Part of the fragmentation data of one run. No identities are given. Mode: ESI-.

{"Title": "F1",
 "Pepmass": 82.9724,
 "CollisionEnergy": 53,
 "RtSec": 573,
 "mzs": [61.0260, 67.1640, 71.5965, 73.3734],
 "intensities": [94, 80, 100, 81]}

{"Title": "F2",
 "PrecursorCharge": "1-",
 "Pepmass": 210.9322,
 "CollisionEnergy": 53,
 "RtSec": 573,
 "mzs": [68.9959, 76.9706, 87.0091, 91.9891, 115.0057, 128.8850, 154.9486, 156.9462, 175.0260],
 "intensities": [66, 28, 59, 82, 28, 28, 100, 31, 34]}

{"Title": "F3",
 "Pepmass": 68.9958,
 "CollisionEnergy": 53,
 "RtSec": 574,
 "mzs": [57.9061, 60.6121, 61.8705, 63.7482, 66.1526],
 "intensities": [83, 100, 83, 88, 95]}

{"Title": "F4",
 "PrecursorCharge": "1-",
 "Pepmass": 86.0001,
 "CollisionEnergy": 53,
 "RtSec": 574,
 "mzs": [50.8986, 71.1511, 73.2197, 76.3606, 86.0001],
 "intensities": [11, 9, 9, 9, 100]}

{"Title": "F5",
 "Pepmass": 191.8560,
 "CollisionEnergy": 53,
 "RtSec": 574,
 "mzs": [61.9883, 91.9926, 104.0940, 140.1747, 143.8458, 145.8634, 163.8741, 185.0439],
 "intensities": [100, 13, 8, 9, 10, 53, 38, 10]}

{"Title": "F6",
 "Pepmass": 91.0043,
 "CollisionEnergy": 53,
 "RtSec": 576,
 "mzs": [54.4327],
 "intensities": [100]}

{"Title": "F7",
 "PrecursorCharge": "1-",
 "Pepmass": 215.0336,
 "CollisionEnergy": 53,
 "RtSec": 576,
 "mzs": [61.9884, 91.9904, 122.8957, 133.8985, 215.0335],
 "intensities": [84, 97, 81, 47, 100]}

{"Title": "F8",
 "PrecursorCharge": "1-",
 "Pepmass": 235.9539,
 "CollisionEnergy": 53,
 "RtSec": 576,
 "mzs": [61.9883],
 "intensities": [100]}

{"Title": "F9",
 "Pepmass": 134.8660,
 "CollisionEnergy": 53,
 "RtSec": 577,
 "mzs": [50.9559, 65.0145, 66.0318, 89.0248, 91.9915, 92.0263, 111.0687, 119.9753, 120.1136, 134.8667],
 "intensities": [3, 12, 4, 9, 7, 25, 4, 5, 4, 100]}

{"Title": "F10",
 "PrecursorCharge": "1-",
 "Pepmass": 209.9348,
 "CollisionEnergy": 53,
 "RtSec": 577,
 "mzs": [54.9669, 63.5580, 64.8188, 69.6746, 91.9915, 96.5241, 110.6282, 155.9492],
 "intensities": [62, 62, 71, 62, 100, 72, 77, 71]}

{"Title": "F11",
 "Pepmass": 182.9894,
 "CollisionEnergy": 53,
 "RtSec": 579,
 "mzs": [68.9958, 112.9871],
 "intensities": [100, 28]}

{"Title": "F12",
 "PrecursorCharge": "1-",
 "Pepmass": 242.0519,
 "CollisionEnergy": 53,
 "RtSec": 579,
 "mzs": [61.9884],
 "intensities": [100]}

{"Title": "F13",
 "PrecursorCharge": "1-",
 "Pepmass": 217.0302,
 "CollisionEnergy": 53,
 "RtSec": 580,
 "mzs": [52.5951, 56.1214, 58.3144, 70.2379, 82.2337, 91.9899, 129.6665, 152.6398],
 "intensities": [71, 62, 70, 70, 70, 100, 77, 95]}

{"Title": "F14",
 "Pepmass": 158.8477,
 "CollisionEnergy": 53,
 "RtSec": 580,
 "mzs": [70.5498, 79.4879, 82.4904, 91.9894, 101.6952, 134.0204, 158.8480],
 "intensities": [25, 21, 21, 30, 23, 26, 100]}

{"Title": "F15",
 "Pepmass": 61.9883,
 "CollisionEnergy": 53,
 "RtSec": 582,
 "mzs": [61.9883],
 "intensities": [100]}

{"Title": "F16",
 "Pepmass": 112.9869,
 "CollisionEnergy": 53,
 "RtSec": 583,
 "mzs": [68.9959],
 "intensities": [100]}

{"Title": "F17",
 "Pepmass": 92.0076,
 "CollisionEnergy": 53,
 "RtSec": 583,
 "mzs": [67.0898, 68.0105, 80.0266, 88.9917],
 "intensities": [88, 92, 89, 100]}

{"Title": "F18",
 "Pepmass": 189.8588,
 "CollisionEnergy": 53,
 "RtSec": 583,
 "mzs": [61.9883, 143.8665, 161.8770, 189.8587],
 "intensities": [100, 65, 40, 5]}

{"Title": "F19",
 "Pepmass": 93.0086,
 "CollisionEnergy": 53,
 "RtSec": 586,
 "mzs": [59.1390, 65.0145, 81.8543, 90.6899, 93.0106],
 "intensities": [49, 100, 40, 54, 93]}

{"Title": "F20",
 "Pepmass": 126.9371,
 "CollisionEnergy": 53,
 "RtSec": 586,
 "mzs": [70.0781, 82.9465, 91.9892, 91.9941],
 "intensities": [4, 100, 6, 4]}

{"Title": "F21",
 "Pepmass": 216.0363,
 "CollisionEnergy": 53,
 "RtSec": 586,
 "mzs": [91.9938, 92.6341],
 "intensities": [100, 89]}

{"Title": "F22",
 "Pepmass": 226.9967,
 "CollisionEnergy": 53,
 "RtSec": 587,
 "mzs": [71.0142, 91.9885, 91.9935, 140.0911],
 "intensities": [59, 87, 100, 63]}

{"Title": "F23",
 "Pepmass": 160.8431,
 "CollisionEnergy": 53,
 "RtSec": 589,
 "mzs": [71.0140, 160.8434],
 "intensities": [1, 100]}

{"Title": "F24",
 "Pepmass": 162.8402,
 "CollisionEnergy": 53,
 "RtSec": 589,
 "mzs": [162.8405],
 "intensities": [100]}

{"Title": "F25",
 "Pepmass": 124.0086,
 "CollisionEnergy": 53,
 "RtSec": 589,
 "mzs": [79.9577, 80.9656, 124.0086],
 "intensities": [45, 100, 15]}

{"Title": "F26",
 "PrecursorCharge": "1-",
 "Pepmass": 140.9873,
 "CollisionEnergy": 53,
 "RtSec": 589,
 "mzs": [76.9702, 83.9918, 87.8770, 91.9897, 116.8920],
 "intensities": [91, 54, 60, 100, 53]}

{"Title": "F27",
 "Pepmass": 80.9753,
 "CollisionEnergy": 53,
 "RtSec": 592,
 "mzs": [65.5952],
 "intensities": [100]}

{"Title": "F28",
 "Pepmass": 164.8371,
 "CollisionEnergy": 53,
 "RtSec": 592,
 "mzs": [53.0317, 83.9324, 91.8577, 164.8372],
 "intensities": [27, 33, 35, 100]}

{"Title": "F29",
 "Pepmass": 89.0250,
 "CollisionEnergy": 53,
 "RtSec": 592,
 "mzs": [53.8331, 59.0138, 60.1256, 60.8482, 69.2995, 89.0252],
 "intensities": [3, 9, 3, 3, 3, 100]}

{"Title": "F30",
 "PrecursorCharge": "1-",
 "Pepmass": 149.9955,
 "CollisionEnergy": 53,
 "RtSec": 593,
 "mzs": [51.0492, 53.9078, 59.0300, 63.0596, 91.9872, 91.9925, 142.9574, 149.9961],
 "intensities": [18, 19, 30, 20, 20, 73, 27, 100]}

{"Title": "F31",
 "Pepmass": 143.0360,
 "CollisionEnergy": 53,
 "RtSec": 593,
 "mzs": [65.7010, 67.4088, 69.2389, 69.4677, 82.3151, 86.6212, 91.9935, 117.4069, 129.2737],
 "intensities": [73, 55, 61, 70, 64, 88, 100, 60, 66]}

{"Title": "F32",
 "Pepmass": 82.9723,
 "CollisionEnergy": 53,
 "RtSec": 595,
 "mzs": [57.9342, 62.4974],
 "intensities": [100, 80]}

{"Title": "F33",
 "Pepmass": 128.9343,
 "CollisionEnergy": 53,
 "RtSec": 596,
 "mzs": [52.0408, 84.9437, 91.9891, 97.9218, 101.9475, 119.1255],
 "intensities": [6, 100, 9, 7, 8, 7]}

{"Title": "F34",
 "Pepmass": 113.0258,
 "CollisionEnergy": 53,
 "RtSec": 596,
 "mzs": [68.9959],
 "intensities": [100]}

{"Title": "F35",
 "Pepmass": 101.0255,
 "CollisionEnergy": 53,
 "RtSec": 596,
 "mzs": [56.2459, 57.4841, 57.7489, 62.2125, 82.1015, 91.9910],
 "intensities": [40, 42, 40, 45, 44, 100]}

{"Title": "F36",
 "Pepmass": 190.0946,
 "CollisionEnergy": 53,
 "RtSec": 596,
 "mzs": [83.8725, 99.0557, 118.1035, 124.8495, 127.0784, 172.0711, 190.0953],
 "intensities": [30, 31, 35, 29, 53, 41, 100]}

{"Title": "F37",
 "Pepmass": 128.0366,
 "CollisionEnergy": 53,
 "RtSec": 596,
 "mzs": [51.2591, 57.7646, 62.5857, 76.2360, 91.9924, 117.6764, 124.4580, 128.0365],
 "intensities": [21, 22, 24, 25, 59, 24, 26, 100]}

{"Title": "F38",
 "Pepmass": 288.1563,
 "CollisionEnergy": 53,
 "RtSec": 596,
 "mzs": [88.0411, 91.9887, 91.9941, 143.1209, 185.0302, 244.1310, 288.1550],
 "intensities": [100, 75, 59, 50, 43, 54, 56]}

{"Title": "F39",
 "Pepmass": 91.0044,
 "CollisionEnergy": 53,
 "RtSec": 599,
 "mzs": [61.5481],
 "intensities": [100]}

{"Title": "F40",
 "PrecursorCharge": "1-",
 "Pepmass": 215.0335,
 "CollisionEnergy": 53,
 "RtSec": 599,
 "mzs": [65.4257, 66.1866, 73.6176, 81.1188, 91.9914, 105.4809, 122.8957, 186.2792],
 "intensities": [52, 50, 50, 50, 100, 60, 63, 57]}

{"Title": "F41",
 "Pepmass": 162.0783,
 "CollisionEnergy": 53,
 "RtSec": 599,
 "mzs": [77.3397, 91.9891, 132.0296],
 "intensities": [79, 100, 98]}

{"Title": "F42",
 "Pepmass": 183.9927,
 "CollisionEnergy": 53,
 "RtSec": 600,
 "mzs": [68.9959, 69.9992, 91.9935, 112.9876, 113.9905],
 "intensities": [100, 62, 13, 21, 33]}

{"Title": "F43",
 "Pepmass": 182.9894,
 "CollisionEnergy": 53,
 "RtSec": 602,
 "mzs": [68.9958, 112.9871],
 "intensities": [100, 27]}

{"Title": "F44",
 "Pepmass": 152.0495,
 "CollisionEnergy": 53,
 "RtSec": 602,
 "mzs": [65.0971, 69.0375, 87.9418, 91.9918, 97.8639, 99.9046, 104.1324],
 "intensities": [40, 43, 40, 100, 43, 39, 41]}

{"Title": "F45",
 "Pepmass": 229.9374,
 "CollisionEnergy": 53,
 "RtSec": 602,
 "mzs": [68.0194, 68.9958, 69.9992, 97.9324, 112.1232, 112.9870, 113.9903, 130.0950, 132.9795, 195.0707],
 "intensities": [5, 100, 33, 34, 6, 22, 15, 5, 7, 6]}

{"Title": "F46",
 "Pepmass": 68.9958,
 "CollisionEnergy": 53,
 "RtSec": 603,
 "mzs": [54.3954, 58.4152],
 "intensities": [82, 100]}

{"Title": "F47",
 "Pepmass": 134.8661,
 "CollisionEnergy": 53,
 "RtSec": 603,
 "mzs": [65.0146, 66.0098, 89.0250, 90.0639, 91.9896, 92.0261, 134.8667],
 "intensities": [15, 6, 6, 4, 5, 27, 100]}

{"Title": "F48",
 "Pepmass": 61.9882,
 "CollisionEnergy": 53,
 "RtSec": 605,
 "mzs": [61.9883],
 "intensities": [100]}

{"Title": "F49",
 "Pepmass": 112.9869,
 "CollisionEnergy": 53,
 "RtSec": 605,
 "mzs": [68.9959, 112.9871],
 "intensities": [100, 4]}

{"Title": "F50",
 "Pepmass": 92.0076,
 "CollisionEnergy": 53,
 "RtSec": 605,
 "mzs": [53.2334, 77.1671],
 "intensities": [78, 100]}

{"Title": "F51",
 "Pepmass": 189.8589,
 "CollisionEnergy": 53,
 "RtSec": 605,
 "mzs": [61.9883, 143.8664, 161.8770, 189.8592],
 "intensities": [100, 58, 44, 4]}

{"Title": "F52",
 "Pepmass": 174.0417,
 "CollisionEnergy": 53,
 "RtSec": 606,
 "mzs": [84.0097, 86.0253, 91.9895, 91.9946, 114.0209, 155.9483, 174.0419],
 "intensities": [26, 59, 39, 31, 100, 88, 35]}

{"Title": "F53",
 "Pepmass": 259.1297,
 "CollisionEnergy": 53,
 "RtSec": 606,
 "mzs": [51.9545, 91.9929, 107.8639, 130.0895, 232.0711, 259.1289],
 "intensities": [67, 79, 81, 83, 92, 100]}

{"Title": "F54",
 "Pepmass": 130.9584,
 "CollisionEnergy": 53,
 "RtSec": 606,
 "mzs": [56.9921, 86.9409, 108.4160, 108.5793, 109.0671, 118.4923],
 "intensities": [47, 100, 73, 60, 52, 68]}

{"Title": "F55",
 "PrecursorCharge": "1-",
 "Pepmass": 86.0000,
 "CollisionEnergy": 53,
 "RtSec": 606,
 "mzs": [65.9591, 66.9066, 70.0343, 86.0001],
 "intensities": [9, 11, 9, 100]}

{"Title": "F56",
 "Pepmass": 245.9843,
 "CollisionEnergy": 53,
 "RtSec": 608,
 "mzs": [61.9883],
 "intensities": [100]}

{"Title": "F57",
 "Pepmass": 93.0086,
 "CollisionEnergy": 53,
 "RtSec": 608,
 "mzs": [54.9921, 65.0145, 67.0194, 93.0102],
 "intensities": [43, 84, 46, 100]}

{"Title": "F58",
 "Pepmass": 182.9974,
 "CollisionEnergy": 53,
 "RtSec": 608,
 "mzs": [68.9958, 80.9656, 101.0255, 112.9871],
 "intensities": [100, 6, 6, 28]}

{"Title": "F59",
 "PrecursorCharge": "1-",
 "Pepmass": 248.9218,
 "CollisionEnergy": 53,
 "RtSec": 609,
 "mzs": [61.9884, 91.9890, 91.9936, 99.9270, 116.9305, 118.0416],
 "intensities": [26, 15, 15, 100, 8, 10]}

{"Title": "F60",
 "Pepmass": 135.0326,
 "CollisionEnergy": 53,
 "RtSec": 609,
 "mzs": [65.0148, 66.0100, 89.0254, 91.9880, 91.9929, 92.0262, 99.9856, 135.0335],
 "intensities": [59, 26, 25, 17, 27, 100, 20, 69]}

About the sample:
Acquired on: Thermo Q Exactive Orbitrap
Run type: pooled QC
This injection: chromatography: HILIC; Merck SeQuant ZIC-HILIC (150 x 2.1 mm, 5 µm); material: Duodenum
Data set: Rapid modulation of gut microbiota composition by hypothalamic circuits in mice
